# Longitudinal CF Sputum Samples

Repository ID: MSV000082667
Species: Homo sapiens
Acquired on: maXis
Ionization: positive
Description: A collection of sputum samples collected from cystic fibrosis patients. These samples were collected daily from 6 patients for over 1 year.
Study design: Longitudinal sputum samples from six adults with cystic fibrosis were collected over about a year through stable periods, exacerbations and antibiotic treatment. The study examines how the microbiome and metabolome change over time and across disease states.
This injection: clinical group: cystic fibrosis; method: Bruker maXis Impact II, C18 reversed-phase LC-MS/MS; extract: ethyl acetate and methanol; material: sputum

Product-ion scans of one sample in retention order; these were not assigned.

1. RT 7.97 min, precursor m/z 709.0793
113.0665,"0.10"
129.0988,"0.09"
184.0735,"1.00"
185.0762,"0.13"
199.1087,"0.10"
200.1352,"0.09"
253.2856,"0.09"
319.2274,"0.08"
382.2686,"0.12"
391.1734,"0.08"
392.1683,"0.08"
424.1884,"0.08"
455.2477,"0.10"
467.3784,"0.13"
509.2850,"0.09"
565.5474,"0.19"
581.9839,"0.09"
592.7810,"0.12"
608.3163,"0.12"
614.6506,"0.13"
619.6713,"0.17"
620.6729,"0.11"
638.6777,"0.10"
705.5670,"0.18"
706.5732,"0.42"
707.4975,"0.07"
707.5689,"0.36"
709.0812,"0.43"

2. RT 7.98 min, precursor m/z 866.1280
95.0895,"0.08"
170.0872,"0.05"
184.0719,"0.18"
265.1804,"0.06"
339.3319,"0.05"
455.2377,"0.04"
480.3460,"0.04"
489.7525,"0.04"
501.3876,"0.06"
509.3571,"0.04"
564.3067,"0.04"
589.5416,"0.05"
601.5069,"0.06"
603.5308,"0.97"
604.5377,"0.43"
605.5455,"1.00"
605.6647,"0.06"
606.5518,"0.30"
607.5667,"0.14"
683.5477,"0.05"
706.4012,"0.05"
737.5165,"0.06"
741.9947,"0.06"
814.4888,"0.05"
862.5361,"0.09"
864.4789,"0.04"
864.6198,"0.08"
866.1270,"0.32"

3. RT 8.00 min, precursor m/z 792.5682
184.0725,"1.00"
185.0756,"0.09"
265.2506,"0.04"
267.2646,"0.02"
341.3024,"0.04"
352.2828,"0.05"
354.2956,"0.02"
603.5361,"0.02"
604.5410,"0.02"
605.5479,"0.83"
606.5523,"0.38"
607.5549,"0.12"
733.5121,"0.03"
788.6158,"0.03"

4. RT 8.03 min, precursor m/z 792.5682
184.0730,"1.00"
185.0770,"0.05"
186.0777,"0.02"
265.2512,"0.03"
267.2704,"0.02"
339.2904,"0.03"
341.3025,"0.05"
352.2836,"0.07"
603.5310,"0.03"
604.5344,"0.03"
605.5477,"0.92"
606.5515,"0.36"
607.5516,"0.11"
608.5625,"0.02"
788.6095,"0.03"
789.6165,"0.03"
790.6263,"0.02"

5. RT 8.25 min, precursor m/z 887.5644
81.0767,"0.06"
95.0850,"0.04"
127.1553,"0.04"
184.0723,"0.53"
186.0725,"0.04"
200.1389,"0.04"
201.1250,"0.05"
203.1835,"0.05"
249.2486,"0.04"
269.2224,"0.06"
283.0175,"0.09"
287.2379,"0.05"
288.2355,"0.05"
341.3051,"0.42"
342.3055,"0.10"
603.5286,"0.06"
605.5680,"0.04"
607.5579,"0.05"
625.5220,"0.14"
626.5287,"0.05"
627.5350,"1.00"
628.5383,"0.41"
629.5493,"0.35"
630.5528,"0.20"
631.5457,"0.05"
884.7396,"0.07"
885.5557,"0.04"
887.5657,"0.05"

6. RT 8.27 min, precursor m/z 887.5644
96.0898,"0.04"
184.0731,"0.64"
185.0829,"0.04"
201.1646,"0.05"
203.1837,"0.04"
214.1847,"0.04"
283.0188,"0.15"
284.0220,"0.06"
339.2882,"0.05"
341.3043,"0.28"
342.3092,"0.09"
379.2092,"0.04"
421.2778,"0.05"
605.5461,"0.06"
606.5469,"0.07"
625.5253,"0.11"
626.5198,"0.05"
627.5335,"1.00"
627.7154,"0.05"
628.3017,"0.04"
628.5328,"0.56"
629.5455,"0.45"
630.5551,"0.08"
631.5623,"0.04"
883.7375,"0.05"
884.7395,"0.06"
885.5429,"0.05"
885.7567,"0.06"

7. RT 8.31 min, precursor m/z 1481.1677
184.0695,"0.08"
361.2723,"0.06"
615.5729,"0.08"
720.5834,"0.08"
724.5470,"0.08"
734.5663,"0.43"
735.5690,"0.07"
744.5837,"0.12"
745.5923,"0.11"
746.6091,"0.22"
748.6001,"0.08"
750.5387,"0.11"
751.5479,"0.09"
753.5598,"0.06"
754.5714,"0.07"
757.5914,"0.06"
758.6130,"0.06"
760.5873,"1.00"
761.5798,"0.28"
761.7568,"0.06"
762.5944,"0.07"
766.5521,"0.07"
782.5895,"0.09"
812.6078,"0.06"
1478.1714,"0.26"
1479.1477,"0.20"
1479.2159,"0.10"
1481.1714,"0.48"

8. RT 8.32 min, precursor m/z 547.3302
97.0660,"0.03"
148.1165,"0.03"
151.1100,"0.03"
152.0489,"0.04"
154.0191,"0.05"
161.0928,"0.05"
162.9523,"0.04"
263.0428,"0.07"
264.0543,"0.04"
281.0538,"0.03"
305.0960,"0.03"
319.1079,"0.46"
322.1232,"0.03"
337.1689,"0.03"
375.1690,"1.00"
376.1763,"0.16"
383.4109,"0.03"
387.8092,"0.05"
431.2349,"0.22"
432.2309,"0.10"
433.2400,"0.05"
448.2559,"0.03"
448.3516,"0.04"
457.3619,"0.04"
487.3016,"0.03"
488.2990,"0.04"
528.4242,"0.04"
545.4059,"0.07"

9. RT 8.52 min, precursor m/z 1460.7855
120.0825,"0.06"
176.1006,"0.09"
339.2996,"0.06"
555.2618,"0.07"
564.4337,"0.06"
647.1922,"0.07"
702.5922,"0.07"
718.3027,"0.06"
720.6129,"0.12"
721.5956,"0.06"
734.5732,"0.94"
735.5801,"0.41"
736.5887,"0.14"
736.6443,"0.06"
742.5640,"0.09"
744.5728,"0.17"
760.5870,"1.00"
761.5848,"0.37"
761.6493,"0.06"
762.5786,"0.11"
786.5793,"0.06"
788.6013,"0.06"
791.5557,"0.10"
808.5587,"0.06"
813.6309,"0.06"
824.6448,"0.07"
1416.3004,"0.07"
1459.0858,"0.07"

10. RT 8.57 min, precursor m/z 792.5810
146.9813,"0.03"
184.0727,"1.00"
185.0760,"0.08"
587.5410,"0.02"
589.5528,"0.02"
605.5480,"0.41"
606.5513,"0.21"
607.5535,"0.05"
609.5211,"0.02"
733.5156,"0.07"
734.5153,"0.03"
735.5269,"0.06"
736.5298,"0.02"
788.6138,"0.06"
789.6176,"0.06"
790.6182,"0.02"
792.5884,"0.08"

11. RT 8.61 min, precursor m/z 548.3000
90.9581,"0.03"
91.0524,"0.03"
107.0870,"0.03"
119.0847,"1.00"
120.0891,"0.12"
123.0824,"0.04"
129.0522,"0.03"
133.0646,"0.16"
135.0767,"0.07"
137.0973,"0.05"
147.0802,"0.04"
178.1546,"0.04"
184.0783,"0.05"
185.0918,"0.03"
223.0937,"0.03"
243.1013,"0.03"
255.2251,"0.03"
263.1275,"0.22"
264.1320,"0.05"
279.1943,"0.03"
286.1360,"0.03"
299.1782,"0.03"
307.1264,"0.03"
359.1635,"0.06"
374.2318,"0.03"
478.3363,"0.03"
531.2950,"0.03"
545.3976,"0.03"

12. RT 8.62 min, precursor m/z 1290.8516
184.0726,"0.18"
564.4380,"0.02"
756.5552,"0.08"
757.5490,"0.05"
758.6017,"0.05"
759.6121,"0.02"
760.5842,"1.00"
761.5859,"0.43"
762.5941,"0.14"
763.5936,"0.04"

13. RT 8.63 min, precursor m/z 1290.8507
184.0735,"0.25"
185.0764,"0.04"
756.5417,"0.04"
757.5510,"0.04"
758.6056,"0.05"
759.5995,"0.03"
760.5831,"1.00"
760.6830,"0.02"
761.5834,"0.44"
762.5897,"0.16"
763.6057,"0.03"
783.5594,"0.02"
786.5832,"0.02"

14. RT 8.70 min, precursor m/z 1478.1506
184.0723,"0.32"
347.1884,"0.11"
362.2852,"0.17"
366.1401,"0.11"
718.5770,"0.34"
720.5950,"0.16"
724.5312,"0.12"
728.5662,"0.14"
734.5660,"0.67"
735.5599,"0.26"
736.5616,"0.15"
744.5888,"0.35"
745.6013,"0.15"
746.6060,"0.36"
747.6112,"0.28"
748.6018,"0.14"
749.6087,"0.21"
750.5497,"0.18"
754.5586,"0.12"
755.5869,"0.13"
756.5435,"0.14"
760.5878,"0.74"
761.5856,"0.15"
782.5587,"0.17"
810.5878,"0.15"
1475.1643,"0.12"
1476.3698,"0.14"
1478.1582,"1.00"

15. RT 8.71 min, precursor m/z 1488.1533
184.0722,"0.10"
474.3619,"0.03"
590.5568,"0.02"
702.5603,"0.05"
703.5379,"0.03"
718.5667,"0.03"
724.5225,"0.03"
733.5498,"0.02"
734.5695,"0.39"
735.5657,"0.25"
736.5795,"0.06"
737.6005,"0.03"
740.5675,"0.02"
744.5905,"0.08"
745.5953,"0.05"
746.5981,"0.05"
748.5880,"0.03"
756.5548,"0.05"
758.6102,"0.03"
760.5830,"1.00"
761.5883,"0.48"
762.5889,"0.16"
770.6042,"0.05"
782.5590,"0.05"
786.6132,"0.07"
787.6016,"0.06"
788.6175,"0.03"
1488.1744,"0.08"

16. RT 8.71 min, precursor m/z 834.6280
125.0012,"0.03"
161.1321,"0.02"
184.0726,"1.00"
185.0774,"0.14"
221.1567,"0.02"
244.0754,"0.03"
361.2728,"0.14"
363.2894,"0.06"
365.3143,"0.02"
389.3853,"0.02"
474.3833,"0.03"
651.5312,"0.03"
653.5461,"0.03"
695.6264,"0.07"
775.5167,"0.03"
776.5297,"0.04"
777.5341,"0.02"
778.5977,"0.02"
830.6892,"0.04"
831.6951,"0.07"
832.7010,"0.04"

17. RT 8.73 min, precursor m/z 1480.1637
184.0722,"0.58"
337.2836,"0.08"
390.2797,"0.09"
392.2935,"0.09"
487.3145,"0.08"
718.5770,"0.09"
721.6198,"0.10"
732.5790,"0.08"
734.5642,"0.79"
735.5638,"0.48"
744.5845,"0.12"
745.5775,"0.15"
746.5065,"0.08"
746.5988,"0.15"
748.5809,"0.08"
748.6276,"0.09"
750.5452,"0.16"
754.5778,"0.14"
756.5861,"0.15"
758.6114,"0.11"
760.5837,"1.00"
761.5870,"0.56"
762.5955,"0.28"
771.7150,"0.08"
774.6177,"0.12"
786.5872,"0.12"
1478.1462,"0.64"
1480.1670,"1.00"

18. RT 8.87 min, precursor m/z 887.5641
125.1345,"0.09"
135.1120,"0.07"
161.0643,"0.09"
173.0983,"0.07"
184.0742,"1.00"
185.0754,"0.08"
203.1812,"0.06"
215.1790,"0.07"
216.1820,"0.07"
219.1380,"0.06"
229.1176,"0.07"
283.0178,"0.24"
341.3060,"0.14"
342.3035,"0.06"
527.2427,"0.08"
605.5366,"0.09"
625.5244,"0.11"
627.5336,"0.87"
628.5350,"0.42"
629.5426,"0.24"
646.2458,"0.06"
685.5302,"0.07"
701.5335,"0.07"
743.5760,"0.11"
883.7344,"0.14"
884.7515,"0.15"
885.7509,"0.13"
887.5620,"0.09"

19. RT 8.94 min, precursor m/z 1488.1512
478.3440,"0.04"
702.5582,"0.03"
719.6165,"0.03"
727.5255,"0.04"
734.5757,"0.31"
734.7189,"0.03"
735.5745,"0.19"
736.5918,"0.08"
741.5917,"0.03"
744.5621,"0.03"
744.6020,"0.05"
746.6206,"0.06"
747.5849,"0.03"
748.6010,"0.03"
758.5679,"0.03"
760.5845,"1.00"
761.5880,"0.49"
762.6028,"0.08"
763.6404,"0.04"
773.5250,"0.03"
784.5772,"0.03"
786.5922,"0.14"
787.5960,"0.08"
788.6048,"0.04"
789.6302,"0.03"
790.6017,"0.03"
1485.1276,"0.03"
1488.1512,"0.07"

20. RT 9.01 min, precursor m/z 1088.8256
184.0705,"0.26"
709.5040,"0.11"
723.4958,"0.10"
731.8785,"0.08"
735.5727,"0.10"
740.5557,"0.10"
742.3935,"0.08"
742.5582,"0.14"
756.0159,"0.09"
756.5485,"1.00"
757.5480,"0.80"
757.6343,"0.08"
758.5522,"0.43"
759.5631,"0.11"
760.5928,"0.28"
761.5812,"0.08"
770.6103,"0.09"
771.5885,"0.08"
771.6393,"0.10"
780.6082,"0.10"
782.5669,"0.52"
783.5730,"0.23"
784.5798,"0.13"
793.5930,"0.11"
796.6286,"0.13"
808.5716,"0.11"
824.6409,"0.08"
835.6030,"0.09"

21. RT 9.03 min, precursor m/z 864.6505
131.0841,"0.05"
184.0716,"1.00"
185.0764,"0.12"
203.1757,"0.05"
277.0972,"0.05"
313.2475,"0.05"
313.2851,"0.05"
342.3083,"0.04"
362.2654,"0.04"
389.3040,"0.06"
391.1716,"0.05"
478.2479,"0.05"
504.3461,"0.07"
520.5131,"0.04"
602.5195,"0.04"
603.5342,"0.18"
604.5313,"0.09"
605.5474,"0.13"
606.5551,"0.09"
681.4945,"0.04"
681.5811,"0.04"
685.5822,"0.05"
697.5258,"0.06"
720.6238,"0.04"
844.4506,"0.05"
849.3282,"0.05"
862.6251,"0.05"
864.6430,"0.19"

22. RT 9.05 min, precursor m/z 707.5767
83.0881,"0.03"
111.0812,"0.02"
135.1111,"0.03"
149.1305,"0.03"
167.1499,"0.02"
184.0725,"1.00"
185.0749,"0.06"
186.0773,"0.03"
207.0948,"0.02"
262.2591,"0.02"
267.2788,"0.03"
279.2757,"0.03"
313.2744,"0.06"
339.2860,"0.09"
340.2924,"0.14"
341.2930,"0.06"
364.2545,"0.02"
562.5265,"0.03"
563.5350,"0.12"
564.5469,"0.12"
565.5524,"0.04"
704.5540,"0.03"

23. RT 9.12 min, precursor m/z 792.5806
146.9807,"0.03"
184.0729,"1.00"
185.0760,"0.13"
186.0765,"0.04"
605.5479,"0.33"
606.5518,"0.14"
607.5572,"0.03"
733.5112,"0.04"
735.5307,"0.02"
788.6127,"0.04"
789.6183,"0.05"
792.5883,"0.03"

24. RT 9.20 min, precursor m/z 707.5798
84.0423,"0.03"
86.0994,"0.02"
123.0429,"0.02"
125.0002,"0.05"
137.1322,"0.04"
139.0758,"0.02"
173.0213,"0.03"
184.0733,"1.00"
185.0812,"0.02"
191.0783,"0.03"
211.2050,"0.02"
224.0694,"0.03"
245.1535,"0.02"
277.1823,"0.03"
313.2714,"0.08"
339.2910,"0.05"
340.2945,"0.14"
341.2954,"0.02"
342.3046,"0.02"
368.3536,"0.03"
370.2042,"0.02"
392.2901,"0.02"
521.4086,"0.02"
563.5328,"0.11"
564.5417,"0.03"
565.5241,"0.02"
566.5481,"0.03"
704.5477,"0.03"

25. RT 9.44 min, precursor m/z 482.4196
85.0291,"0.44"
95.0858,"0.05"
109.0969,"0.05"
123.1174,"0.05"
139.0604,"0.05"
144.0997,"0.15"
148.0800,"0.06"
149.1311,"0.05"
152.0730,"0.04"
161.1005,"0.06"
181.1568,"0.04"
182.1627,"0.05"
199.0911,"0.04"
219.2070,"0.04"
251.2374,"0.05"
269.1728,"0.21"
304.3271,"0.05"
308.2905,"0.10"
324.2464,"0.05"
325.3265,"0.04"
334.3442,"0.04"
339.2867,"0.12"
340.2841,"0.04"
409.2166,"0.04"
423.3488,"0.06"
434.2957,"0.05"
445.1793,"0.05"
482.4183,"1.00"

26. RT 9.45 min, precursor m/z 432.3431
95.0869,"0.07"
118.0871,"0.12"
120.0823,"0.11"
123.0386,"0.05"
138.0535,"0.24"
139.0540,"0.05"
152.0837,"0.05"
166.0489,"1.00"
166.1154,"0.07"
167.0522,"0.05"
176.9864,"0.05"
184.0687,"0.05"
187.0116,"0.04"
191.0661,"0.09"
199.0248,"0.07"
200.0187,"0.08"
204.1056,"0.06"
206.0136,"0.04"
227.1265,"0.05"
259.1449,"0.05"
322.0114,"0.04"

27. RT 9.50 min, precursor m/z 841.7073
97.1019,"0.02"
146.9791,"0.03"
184.0727,"1.00"
185.0794,"0.05"
186.0812,"0.02"
639.5651,"0.02"
659.5897,"0.02"
661.5488,"0.03"
778.5967,"0.02"
782.5633,"0.02"
783.5486,"0.02"
785.5461,"0.14"
786.5491,"0.06"
838.6094,"0.04"

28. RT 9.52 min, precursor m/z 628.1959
159.0646,"0.10"
168.0999,"0.07"
184.0776,"0.05"
188.0554,"0.05"
209.0270,"0.05"
223.0637,"0.62"
224.0625,"0.05"
225.0443,"0.18"
226.0459,"0.08"
266.9996,"0.07"
281.0535,"0.12"
283.0345,"0.07"
285.0098,"0.28"
286.0119,"0.11"
299.0582,"0.48"
301.0576,"0.18"
303.0185,"0.06"
312.3007,"0.06"
328.3317,"0.05"
342.0156,"0.09"
355.0714,"1.00"
356.0724,"0.31"
357.0699,"0.05"
358.0672,"0.12"
359.0230,"0.21"
360.0241,"0.11"
371.1017,"0.14"
373.0562,"0.05"

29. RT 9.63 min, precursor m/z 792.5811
184.0727,"1.00"
185.0761,"0.06"
186.0772,"0.02"
605.5482,"0.24"
606.5525,"0.11"
607.5554,"0.03"
733.5107,"0.03"
735.5272,"0.03"
788.6085,"0.03"
789.6139,"0.02"
792.5833,"0.03"

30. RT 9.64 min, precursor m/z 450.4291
84.0779,"0.05"
93.0704,"0.06"
101.0773,"0.07"
102.0917,"0.34"
121.0664,"0.05"
124.0414,"0.05"
127.1086,"0.05"
132.1005,"0.05"
148.0517,"0.05"
149.0208,"0.06"
150.0775,"0.07"
165.0892,"0.05"
184.1607,"0.05"
219.0854,"0.05"
224.0972,"0.07"
237.1471,"0.05"
294.1758,"0.05"
307.2571,"0.07"
311.2939,"0.53"
312.2972,"0.38"
313.3021,"0.05"
319.1583,"0.05"
328.3192,"0.06"
347.1836,"0.05"
368.3477,"1.00"
368.4052,"0.05"
369.3540,"0.31"
448.2457,"0.07"

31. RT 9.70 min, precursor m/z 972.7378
101.0597,"0.07"
184.0752,"0.25"
235.1324,"0.07"
264.2702,"0.51"
265.2719,"0.10"
282.2827,"0.14"
284.2952,"0.07"
353.1246,"0.06"
366.1406,"0.07"
457.2810,"0.06"
600.6169,"0.07"
612.6049,"0.11"
630.6183,"1.00"
631.6205,"0.47"
632.6367,"0.11"
650.6569,"0.07"
723.5015,"0.06"
756.5947,"0.06"
758.5623,"0.06"
768.5767,"0.08"
769.5909,"0.06"
782.5649,"0.18"
783.5762,"0.09"
793.7017,"0.06"
796.6064,"0.06"
954.7337,"0.37"
955.7245,"0.16"
956.7269,"0.08"

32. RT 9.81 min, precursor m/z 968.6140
184.0753,"0.04"
207.1617,"0.07"
252.2670,"0.08"
264.2710,"0.08"
282.2842,"0.05"
320.2520,"0.05"
362.1877,"0.05"
363.3160,"0.06"
473.3076,"0.06"
474.3224,"0.12"
495.2979,"1.00"
496.3032,"0.53"
497.3103,"0.06"
499.2371,"0.07"
499.2762,"0.05"
514.2984,"0.05"
515.2612,"0.04"
600.6111,"0.06"
613.6066,"0.06"
630.6215,"0.53"
635.3306,"0.06"
673.6509,"0.05"
782.5731,"0.09"
794.5964,"0.07"
816.5665,"0.06"
821.6024,"0.05"
835.5892,"0.05"
954.7065,"0.11"

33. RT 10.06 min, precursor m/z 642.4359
97.1022,"0.05"
111.0540,"0.07"
119.0840,"1.00"
120.0867,"0.09"
129.0570,"0.06"
137.0566,"0.05"
137.1295,"0.06"
147.0885,"0.06"
177.1645,"0.08"
179.0627,"0.05"
183.1042,"0.06"
196.0719,"0.05"
207.1388,"0.07"
207.2202,"0.07"
237.1155,"0.05"
263.1205,"0.05"
277.1569,"0.05"
293.1794,"0.09"
311.1431,"0.07"
336.1140,"0.06"
353.1639,"0.05"
355.1771,"0.05"
357.2593,"0.09"
375.2790,"0.06"
441.2024,"0.05"
467.2969,"0.07"
625.4126,"0.23"
626.4221,"0.07"

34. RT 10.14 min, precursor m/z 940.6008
184.0685,"0.06"
219.1742,"0.06"
237.1052,"0.08"
289.1445,"0.10"
369.2075,"0.07"
471.2234,"0.10"
519.2815,"0.06"
528.2939,"0.09"
529.2944,"0.12"
623.4866,"0.08"
637.2927,"0.07"
639.2960,"0.08"
669.3413,"0.09"
695.3642,"0.09"
737.5331,"0.07"
740.4861,"0.07"
754.4551,"0.06"
756.5482,"0.07"
768.5931,"0.12"
774.8668,"0.06"
779.4465,"0.08"
782.5786,"0.08"
784.5336,"0.06"
871.5906,"0.09"
937.5756,"0.08"
937.6439,"0.07"
938.5895,"0.11"
940.6023,"1.00"

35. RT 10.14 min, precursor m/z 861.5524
184.0729,"1.00"
184.1073,"0.03"
185.0753,"0.11"
186.0759,"0.10"
208.0034,"0.02"
262.2528,"0.04"
387.2812,"0.06"
388.3014,"0.02"
389.3257,"0.02"
415.1725,"0.02"
471.2408,"0.08"
518.4893,"0.03"
519.4987,"0.02"
527.3032,"0.03"
528.3007,"0.04"
581.2320,"0.02"
604.5441,"0.03"
637.3097,"0.02"
638.3063,"0.02"
675.3495,"0.03"
677.5358,"0.04"
792.5895,"0.02"
802.5402,"0.03"
804.6084,"0.02"
857.7112,"0.06"
858.6187,"0.03"
858.7196,"0.07"
859.7416,"0.05"

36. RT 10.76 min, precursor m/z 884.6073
95.0489,"0.03"
124.9990,"0.02"
149.0683,"0.03"
150.0995,"0.03"
151.1113,"0.03"
165.0953,"0.03"
176.1281,"0.03"
184.0734,"1.00"
184.1365,"0.03"
185.0773,"0.04"
254.0899,"0.02"
299.2285,"0.05"
309.1322,"0.04"
389.3366,"0.02"
390.3919,"0.03"
455.2182,"0.03"
469.2796,"0.03"
503.3221,"0.03"
534.2512,"0.02"
538.5284,"0.03"
558.5397,"0.03"
606.3030,"0.02"
676.6890,"0.03"
824.6520,"0.03"
880.7026,"0.10"
881.7167,"0.11"
882.7325,"0.08"
884.6062,"0.90"

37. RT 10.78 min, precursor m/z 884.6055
97.0673,"0.02"
103.0385,"0.02"
146.9834,"0.02"
164.0002,"0.02"
175.1440,"0.02"
184.0727,"0.63"
185.0791,"0.02"
229.1881,"0.02"
293.1331,"0.02"
305.9727,"0.03"
365.2057,"0.02"
379.2491,"0.02"
417.3973,"0.02"
419.2534,"0.02"
459.3834,"0.02"
520.5001,"0.03"
559.5245,"0.02"
818.6131,"0.02"
820.6502,"0.02"
822.6301,"0.02"
880.5544,"0.02"
880.7170,"0.08"
881.7213,"0.03"
881.7781,"0.02"
882.4899,"0.03"
882.7249,"0.08"
882.8314,"0.02"
884.6072,"1.00"

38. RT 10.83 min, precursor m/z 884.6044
184.0726,"0.31"
185.0795,"0.03"
186.0750,"0.01"
198.0545,"0.01"
248.2543,"0.01"
253.1433,"0.01"
283.0263,"0.01"
306.9793,"0.01"
321.1603,"0.01"
377.3474,"0.01"
385.1310,"0.01"
469.2001,"0.01"
526.3965,"0.01"
539.5286,"0.01"
541.4302,"0.01"
557.5298,"0.01"
572.2651,"0.01"
579.4606,"0.01"
585.5244,"0.01"
626.5068,"0.01"
628.5381,"0.01"
818.6086,"0.01"
821.6348,"0.01"
880.7218,"0.02"
881.7192,"0.01"
882.7249,"0.03"
884.6046,"1.00"

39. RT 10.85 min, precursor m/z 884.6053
86.0975,"0.01"
104.1087,"0.01"
125.0003,"0.01"
178.1001,"0.01"
184.0725,"0.21"
185.0794,"0.01"
255.1148,"0.01"
461.3209,"0.01"
852.6836,"0.01"
880.7033,"0.01"
881.7033,"0.01"
882.7208,"0.01"
884.6075,"1.00"

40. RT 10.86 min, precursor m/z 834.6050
86.0971,"0.02"
96.0920,"0.02"
146.9808,"0.05"
164.0049,"0.03"
181.0815,"0.02"
184.0736,"1.00"
185.0764,"0.12"
197.1310,"0.02"
287.2441,"0.03"
337.2681,"0.03"
361.2739,"0.10"
362.2798,"0.05"
363.2897,"0.03"
629.5432,"0.04"
651.5352,"0.13"
652.5322,"0.05"
652.5972,"0.05"
653.5350,"0.04"
695.6320,"0.03"
696.6454,"0.03"
774.5756,"0.05"
775.5213,"0.12"
776.5189,"0.05"
776.5955,"0.03"
777.5336,"0.04"
830.6905,"0.03"
831.6996,"0.05"
834.5958,"0.14"

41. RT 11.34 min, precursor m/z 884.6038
123.0450,"0.02"
179.1090,"0.02"
184.0740,"0.29"
185.0771,"0.07"
196.1068,"0.02"
260.1354,"0.02"
263.1955,"0.02"
264.2642,"0.02"
265.2584,"0.02"
283.0410,"0.02"
325.1689,"0.02"
327.1597,"0.02"
345.1974,"0.02"
355.1785,"0.02"
417.2238,"0.02"
437.2088,"0.02"
483.2308,"0.02"
509.1838,"0.02"
546.5137,"0.02"
737.5364,"0.02"
758.5150,"0.02"
770.4215,"0.02"
796.4816,"0.02"
880.4731,"0.02"
880.7022,"0.05"
881.5011,"0.02"
882.7220,"0.05"
884.6030,"1.00"

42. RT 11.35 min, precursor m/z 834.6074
135.1143,"0.07"
146.9814,"0.19"
184.0736,"1.00"
185.0745,"0.19"
207.9987,"0.09"
319.2452,"0.08"
361.2812,"0.09"
362.2796,"0.15"
363.2885,"0.19"
377.3878,"0.07"
631.5751,"0.10"
650.5863,"0.10"
651.5336,"0.19"
652.5282,"0.11"
653.5563,"0.11"
693.6044,"0.07"
695.6110,"0.08"
747.4904,"0.10"
748.4955,"0.08"
768.5859,"0.11"
775.5147,"0.15"
776.5219,"0.12"
776.6077,"0.23"
777.5955,"0.09"
790.5694,"0.08"
831.7177,"0.09"
832.6160,"0.10"
834.5960,"0.32"

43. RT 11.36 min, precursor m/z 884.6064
103.0749,"0.04"
122.0589,"0.03"
181.0425,"0.02"
184.0732,"0.25"
224.1325,"0.03"
283.0194,"0.03"
283.1164,"0.03"
284.1129,"0.02"
317.0370,"0.03"
335.2437,"0.02"
363.2126,"0.02"
398.1429,"0.02"
428.2234,"0.02"
436.2605,"0.03"
450.2795,"0.02"
469.1819,"0.03"
491.3201,"0.03"
506.2036,"0.02"
701.5189,"0.02"
722.7108,"0.02"
742.5623,"0.02"
880.6873,"0.03"
881.6172,"0.02"
881.6998,"0.04"
882.4836,"0.03"
882.7332,"0.03"
882.8071,"0.03"
884.6029,"1.00"

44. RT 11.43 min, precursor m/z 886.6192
137.0600,"0.03"
184.0697,"0.23"
185.0738,"0.04"
193.0910,"0.03"
229.0398,"0.02"
281.0755,"0.03"
283.0226,"0.02"
303.9856,"0.02"
315.1526,"0.02"
331.1139,"0.02"
339.1100,"0.05"
358.2119,"0.02"
423.2225,"0.02"
453.3205,"0.02"
484.4357,"0.02"
625.5169,"0.03"
699.5534,"0.02"
702.3998,"0.02"
723.4943,"0.02"
816.5240,"0.02"
825.5489,"0.02"
877.6827,"0.02"
882.5113,"0.03"
884.2192,"0.02"
884.4718,"0.02"
884.5999,"0.74"
884.7374,"0.03"
886.6197,"1.00"

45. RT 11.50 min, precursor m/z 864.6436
109.1039,"0.05"
184.0730,"0.10"
247.2426,"0.06"
256.2621,"0.06"
264.2669,"0.63"
265.2716,"0.11"
266.2818,"0.09"
282.2802,"0.18"
284.2972,"0.21"
302.3068,"0.15"
491.4979,"0.06"
502.4917,"0.13"
504.5047,"0.08"
520.5086,"0.81"
521.5189,"0.34"
522.5244,"0.84"
523.5279,"0.31"
524.5300,"0.09"
540.5300,"1.00"
541.5403,"0.48"
542.5392,"0.08"
735.5278,"0.13"
808.5856,"0.07"
809.6083,"0.06"
844.6169,"0.14"
845.6210,"0.07"
847.6264,"0.08"
860.6536,"0.06"

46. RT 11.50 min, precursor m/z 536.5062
82.0644,"0.05"
96.0785,"0.05"
105.0687,"0.06"
109.0233,"0.05"
109.1016,"0.07"
137.1345,"0.05"
155.1050,"0.05"
177.0890,"0.05"
183.0641,"0.06"
193.0897,"0.11"
234.1239,"0.05"
249.1105,"0.06"
250.2495,"0.20"
255.1178,"0.06"
262.2538,"1.00"
263.2527,"0.12"
267.1435,"0.05"
271.1572,"0.05"
280.2620,"0.30"
281.2595,"0.04"
281.2968,"0.04"
282.2770,"0.10"
283.2857,"0.05"
291.1145,"0.04"
295.1089,"0.04"
311.1413,"0.04"
349.2870,"0.06"
366.1598,"0.04"

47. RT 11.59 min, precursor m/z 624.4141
95.0907,"0.05"
105.0460,"0.05"
121.1032,"0.05"
137.0539,"0.05"
139.0733,"0.06"
161.0932,"0.05"
197.0799,"0.05"
263.1252,"0.08"
265.1018,"0.05"
265.1313,"0.05"
267.1934,"0.05"
277.1861,"0.06"
305.1411,"0.05"
325.1609,"0.05"
331.1810,"0.05"
367.1830,"0.05"
383.1368,"0.06"
409.2221,"0.05"
423.1735,"0.07"
439.2036,"0.13"
441.2028,"0.06"
495.2627,"1.00"
496.2709,"0.35"
525.4977,"0.06"
551.3264,"0.36"
552.3251,"0.18"
607.3867,"0.37"
608.3961,"0.07"

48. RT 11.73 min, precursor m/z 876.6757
104.1081,"0.05"
137.0569,"0.07"
146.9764,"0.04"
184.0724,"1.00"
185.0755,"0.08"
264.2656,"0.10"
305.9755,"0.06"
441.2133,"0.04"
509.2607,"0.05"
534.5251,"0.22"
535.5300,"0.11"
603.5346,"0.05"
671.6263,"0.05"
693.4755,"0.04"
742.5697,"0.07"
749.5012,"0.04"
808.5824,"0.21"
809.6210,"0.07"
810.6016,"0.07"
815.5837,"0.06"
817.6173,"0.06"
818.6104,"0.10"
819.6196,"0.14"
820.6307,"0.04"
820.6592,"0.05"
858.5970,"0.05"
874.6857,"0.06"
876.6769,"0.26"

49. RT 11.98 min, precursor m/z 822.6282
115.0790,"0.02"
146.9793,"0.10"
184.0721,"1.00"
184.1557,"0.03"
185.0761,"0.09"
193.1137,"0.02"
335.3289,"0.02"
636.5658,"0.03"
638.5471,"0.02"
759.5354,"0.04"
760.5485,"0.03"
761.5413,"0.10"
762.5544,"0.04"
763.5569,"0.08"
764.5715,"0.03"
765.5795,"0.07"
768.5862,"0.03"
818.6058,"0.02"
819.5847,"0.04"
820.5233,"0.03"
820.6127,"0.12"
822.6382,"0.14"

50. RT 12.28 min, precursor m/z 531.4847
108.0881,"0.04"
119.0850,"0.06"
127.0799,"0.05"
137.1344,"0.05"
161.0101,"0.05"
195.0996,"0.04"
196.0686,"0.10"
233.1115,"0.04"
237.2155,"0.05"
255.1205,"0.06"
273.1826,"0.04"
279.1207,"0.04"
283.1176,"0.05"
285.1205,"0.04"
285.2870,"0.04"
295.1326,"0.04"
318.2090,"0.05"
319.1816,"0.04"
322.2096,"0.04"
371.2000,"0.04"
403.1917,"0.04"
404.2639,"0.05"
415.3372,"0.04"
421.3378,"0.05"
473.2458,"0.04"
524.4709,"0.04"
529.4543,"0.09"
531.4830,"1.00"

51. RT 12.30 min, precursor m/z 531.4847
101.0724,"0.12"
129.0953,"0.09"
138.0657,"0.07"
167.1022,"0.07"
169.0898,"0.09"
189.0023,"0.06"
193.0835,"0.06"
196.1088,"0.07"
211.1685,"0.06"
218.0763,"0.07"
233.0789,"0.06"
239.1333,"0.08"
253.1069,"0.07"
253.1465,"0.07"
264.2684,"0.10"
267.1174,"0.06"
282.2723,"0.10"
294.3119,"0.06"
315.1800,"0.07"
322.1636,"0.07"
331.2134,"0.07"
339.1330,"0.07"
363.2981,"0.08"
437.2499,"0.07"
443.3684,"0.11"
489.4015,"0.06"
529.3687,"0.07"
531.4813,"1.00"
